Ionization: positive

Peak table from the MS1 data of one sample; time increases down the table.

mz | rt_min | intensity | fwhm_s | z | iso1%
124.041 | 0.70 | 1.3e1 | 3 | - | -
672.825 | 0.71 | 6.7e1 | 3 | - | -
410.922 | 0.71 | 6.6e1 | 3 | - | -
269.950 | 0.71 | 5.9e1 | 3 | - | -
215.915 | 0.71 | 5.8e1 | 3 | 1 | 24
700.797 | 0.71 | 4.8e1 | 3 | - | -
528.860 | 0.71 | 3.2e1 | 4 | - | -
272.947 | 0.71 | 3.2e1 | 4 | - | -
130.022 | 0.71 | 2.9e1 | 4 | - | -
110.265 | 0.71 | 2.9e1 | 3 | - | -
754.851 | 0.71 | 2.1e1 | 2 | - | -
153.032 | 0.71 | 2.1e1 | 3 | - | -
203.969 | 0.71 | 2.1e1 | 5 | - | -
868.855 | 0.71 | 1.1e1 | 2 | - | -
263.936 | 0.72 | 4.7e1 | 3 | - | -
100.023 | 0.72 | 4.5e1 | 4 | - | -
330.846 | 0.72 | 3.0e1 | 4 | - | -
115.992 | 0.72 | 2.9e1 | 4 | - | -
101.028 | 0.72 | 1.7e1 | 2 | - | -
447.816 | 0.72 | 1.3e1 | 3 | - | -
141.962 | 0.74 | 5.3e1 | 4 | - | -
149.950 | 0.74 | 2.3e1 | 6 | - | -
151.950 | 0.74 | 2.2e1 | 3 | - | -
1118.489 | 0.78 | 7.3e1 | 3 | - | -
762.664 | 0.78 | 7.2e1 | 3 | - | -
1198.440 | 0.78 | 6.3e1 | 3 | - | -
1134.448 | 0.78 | 6.2e1 | 4 | - | -
1268.427 | 0.78 | 5.5e1 | 3 | - | -
1192.458 | 0.78 | 3.8e1 | 3 | - | -
1199.425 | 0.78 | 3.7e1 | 3 | - | -
1034.511 | 0.79 | 6.0e1 | 2 | - | -
1207.442 | 0.79 | 6.0e1 | 3 | - | -
1039.520 | 0.79 | 5.8e1 | 3 | - | -
1202.435 | 0.79 | 5.7e1 | 2 | - | -
1075.486 | 0.79 | 5.2e1 | 3 | - | -
1272.397 | 0.79 | 3.6e1 | 2 | - | -
1258.409 | 0.79 | 2.9e1 | 4 | - | -
1262.370 | 0.79 | 2.7e1 | 3 | - | -
448.752 | 0.79 | 7.5e1 | 3 | - | -
466.724 | 0.79 | 7.2e1 | 2 | - | -
954.542 | 0.79 | 6.7e1 | 4 | - | -
1302.385 | 0.79 | 4.2e1 | 2 | - | -
1091.473 | 0.79 | 4.0e1 | 3 | - | -
1534.292 | 0.79 | 2.6e1 | 3 | - | -
1244.383 | 0.80 | 3.8e1 | 2 | - | -
116.034 | 0.83 | 4.6e1 | 2 | - | -
298.992 | 0.84 | 5.9e1 | 5 | - | -
120.064 | 0.85 | 4.3e1 | 3 | - | -
149.065 | 0.85 | 7.0e1 | 3 | - | -
109.029 | 0.86 | 1.6e1 | 3 | - | -
127.042 | 0.88 | 4.9e1 | 5 | - | -
249.039 | 0.88 | 4.3e1 | 4 | - | -
204.868 | 0.88 | 1.3e1 | 5 | - | -
277.029 | 0.89 | 2.2e1 | 4 | - | -
166.087 | 0.90 | 1.1e1 | 2 | - | -
458.124 | 0.90 | 1.1e1 | 3 | - | -
111.044 | 0.92 | 4.5e1 | 3 | - | -
109.027 | 0.94 | 5.9e1 | 3 | - | -
134.045 | 0.94 | 4.6e1 | 6 | - | -
115.039 | 0.94 | 3.6e1 | 5 | - | -
112.047 | 0.94 | 3.0e1 | 3 | - | -
706.180 | 0.95 | 7.5e1 | 2 | - | -
558.080 | 0.95 | 7.0e1 | 3 | - | -
667.170 | 0.95 | 6.8e1 | 3 | - | -
527.161 | 0.95 | 6.3e1 | 3 | - | -
900.198 | 0.95 | 5.5e1 | 2 | - | -
189.040 | 0.95 | 4.0e1 | 4 | - | -
360.146 | 0.95 | 3.9e1 | 5 | - | -
204.084 | 0.95 | 2.8e1 | 4 | - | -
668.156 | 0.95 | 1.9e1 | 3 | - | -
136.062 | 0.96 | 5.2e1 | 2 | - | -
1066.317 | 0.96 | 5.1e1 | 3 | - | -
133.061 | 0.96 | 3.2e1 | 6 | - | -
837.135 | 0.96 | 6.2e1 | 4 | - | -
775.142 | 0.96 | 3.8e1 | 2 | - | -
360.151 | 0.96 | 3.4e1 | 4 | - | -
354.101 | 0.96 | 3.2e1 | 5 | - | -
673.174 | 0.96 | 3.0e1 | 4 | - | -
367.110 | 0.96 | 2.8e1 | 4 | - | -
264.020 | 0.97 | 3.5e1 | 4 | - | -
859.112 | 0.98 | 6.1e1 | 3 | - | -
797.127 | 0.98 | 4.1e1 | 5 | - | -
397.043 | 0.99 | 3.7e1 | 6 | - | -
128.953 | 1.00 | 1.0e1 | 4 | - | -
460.202 | 1.01 | 5.9e1 | 3 | - | -
247.037 | 1.01 | 5.7e1 | 4 | - | -
495.019 | 1.01 | 3.9e1 | 6 | - | -
138.057 | 1.01 | 3.4e1 | 6 | - | -
113.962 | 1.01 | 1.1e1 | 3 | - | -
393.994 | 1.02 | 1.8e1 | 3 | - | -
258.111 | 1.02 | 1.0e1 | 3 | - | -
348.067 | 1.03 | 3.8e1 | 10 | - | -
210.935 | 1.03 | 2.0e1 | 5 | - | -
143.036 | 1.03 | 1.4e1 | 5 | - | -
184.066 | 1.03 | 1.1e1 | 3 | - | -
275.989 | 1.04 | 3.9e1 | 5 | - | -
495.010 | 1.04 | 3.4e1 | 4 | - | -
230.993 | 1.04 | 2.2e1 | 3 | - | -
293.067 | 1.04 | 1.2e1 | 6 | - | -
276.114 | 1.05 | 1.9e1 | 3 | - | -
143.032 | 1.05 | 1.5e1 | 7 | - | -
174.889 | 1.07 | 1.2e1 | 7 | - | -
105.109 | 1.07 | 1.1e1 | 4 | - | -
247.044 | 1.08 | 5.6e1 | 9 | - | -
127.038 | 1.08 | 2.1e1 | 12 | - | -
277.032 | 1.09 | 6.5e1 | 6 | - | -
205.953 | 1.09 | 3.7e1 | 4 | - | -
141.956 | 1.09 | 2.0e1 | 7 | - | -
291.026 | 1.10 | 1.9e1 | 4 | - | -
516.999 | 1.10 | 1.1e1 | 3 | - | -
159.947 | 1.11 | 1.5e1 | 4 | - | -
321.971 | 1.12 | 4.7e1 | 8 | - | -
322.973 | 1.12 | 4.8e1 | 7 | - | -
185.007 | 1.12 | 2.6e1 | 6 | - | -
116.073 | 1.12 | 1.2e1 | 7 | - | -
163.097 | 1.13 | 1.1e1 | 5 | - | -
143.034 | 1.14 | 2.1e1 | 4 | - | -
276.116 | 1.17 | 6.2e1 | 6 | - | -
147.078 | 1.17 | 3.0e1 | 7 | - | -
101.022 | 1.17 | 1.3e1 | 11 | - | -
189.039 | 1.20 | 2.9e1 | 6 | - | -
128.951 | 1.22 | 3.0e1 | 6 | - | -
158.963 | 1.24 | 3.3e1 | 6 | - | -
152.059 | 1.24 | 2.4e1 | 8 | - | -
189.034 | 1.24 | 1.4e1 | 3 | - | -
101.026 | 1.24 | 1.3e1 | 3 | - | -
113.965 | 1.25 | 2.8e1 | 13 | - | -
174.078 | 1.26 | 1.1e1 | 4 | - | -
263.018 | 1.27 | 5.8e1 | 4 | - | -
127.037 | 1.29 | 1.8e1 | 6 | - | -
101.023 | 1.29 | 2.4e1 | 4 | - | -
119.086 | 1.29 | 1.3e1 | 3 | - | -
112.051 | 1.30 | 2.0e1 | 3 | - | -
129.019 | 1.30 | 1.7e1 | 8 | - | -
355.069 | 1.30 | 1.1e1 | 2 | - | -
146.093 | 1.31 | 6.7e1 | 3 | - | -
136.061 | 1.31 | 5.0e1 | 3 | - | -
157.011 | 1.31 | 2.6e1 | 6 | - | -
364.065 | 1.32 | 6.9e1 | 2 | - | -
161.092 | 1.32 | 4.1e1 | 4 | - | -
261.053 | 1.32 | 2.5e1 | 6 | - | -
145.932 | 1.34 | 1.3e1 | 6 | - | -
141.960 | 1.35 | 4.9e1 | 7 | - | -
185.007 | 1.37 | 7.2e1 | 6 | - | -
242.988 | 1.38 | 6.4e1 | 4 | - | -
381.075 | 1.38 | 4.2e1 | 7 | - | -
189.037 | 1.38 | 2.4e1 | 5 | - | -
128.952 | 1.39 | 2.4e1 | 8 | - | -
113.966 | 1.40 | 2.5e1 | 8 | - | -
191.019 | 1.41 | 2.3e1 | 3 | - | -
115.037 | 1.41 | 1.8e1 | 8 | - | -
104.055 | 1.42 | 3.2e1 | 5 | - | -
130.966 | 1.42 | 2.6e1 | 18 | - | -
134.041 | 1.42 | 1.8e1 | 4 | - | -
145.013 | 1.42 | 1.1e1 | 6 | - | -
152.059 | 1.42 | 1.1e1 | 5 | - | -
277.026 | 1.45 | 2.3e1 | 3 | - | -
158.966 | 1.46 | 2.9e1 | 7 | - | -
308.088 | 1.46 | 2.0e1 | 5 | - | -
447.967 | 1.48 | 1.3e1 | 3 | - | -
141.018 | 1.49 | 6.7e1 | 3 | - | -
247.131 | 1.49 | 5.0e1 | 3 | - | -
123.012 | 1.49 | 2.0e1 | 4 | - | -
443.956 | 1.49 | 1.9e1 | 5 | - | -
451.973 | 1.49 | 1.8e1 | 3 | - | -
222.062 | 1.50 | 7.5e1 | 3 | - | -
322.084 | 1.50 | 7.0e1 | 4 | - | -
125.022 | 1.50 | 5.5e1 | 4 | - | -
189.126 | 1.50 | 3.0e1 | 3 | - | -
187.026 | 1.50 | 2.8e1 | 3 | - | -
442.980 | 1.50 | 2.3e1 | 3 | - | -
175.025 | 1.51 | 4.8e1 | 3 | - | -
406.135 | 1.51 | 3.1e1 | 3 | - | -
148.060 | 1.51 | 2.9e1 | 9 | - | -
322.581 | 1.51 | 1.4e1 | 5 | - | -
392.976 | 1.51 | 1.3e1 | 3 | - | -
147.028 | 1.51 | 5.6e1 | 4 | - | -
683.916 | 1.51 | 2.2e1 | 3 | - | -
116.070 | 1.51 | 1.2e1 | 5 | - | -
215.015 | 1.52 | 6.2e1 | 3 | - | -
248.021 | 1.52 | 1.6e1 | 3 | - | -
115.038 | 1.52 | 1.4e1 | 4 | - | -
210.062 | 1.52 | 1.3e1 | 5 | - | -
114.074 | 1.52 | 1.1e1 | 5 | - | -
229.157 | 1.53 | 4.8e1 | 5 | - | -
291.954 | 1.53 | 2.6e1 | 5 | - | -
175.108 | 1.54 | 1.5e1 | 6 | - | -
153.042 | 1.59 | 1.8e1 | 2 | - | -
130.050 | 1.61 | 4.3e1 | 7 | - | -
113.967 | 1.61 | 3.3e1 | 6 | - | -
113.963 | 1.62 | 3.1e1 | 16 | - | -
130.965 | 1.62 | 3.0e1 | 6 | - | -
170.082 | 1.62 | 2.2e1 | 4 | - | -
143.957 | 1.62 | 1.2e1 | 7 | - | -
186.957 | 1.62 | 1.6e1 | 4 | - | -
332.136 | 1.62 | 1.5e1 | 4 | - | -
145.932 | 1.63 | 1.2e1 | 4 | - | -
130.969 | 1.64 | 3.3e1 | 6 | - | -
121.062 | 1.67 | 2.0e1 | 5 | - | -
142.963 | 1.69 | 1.0e1 | 4 | - | -
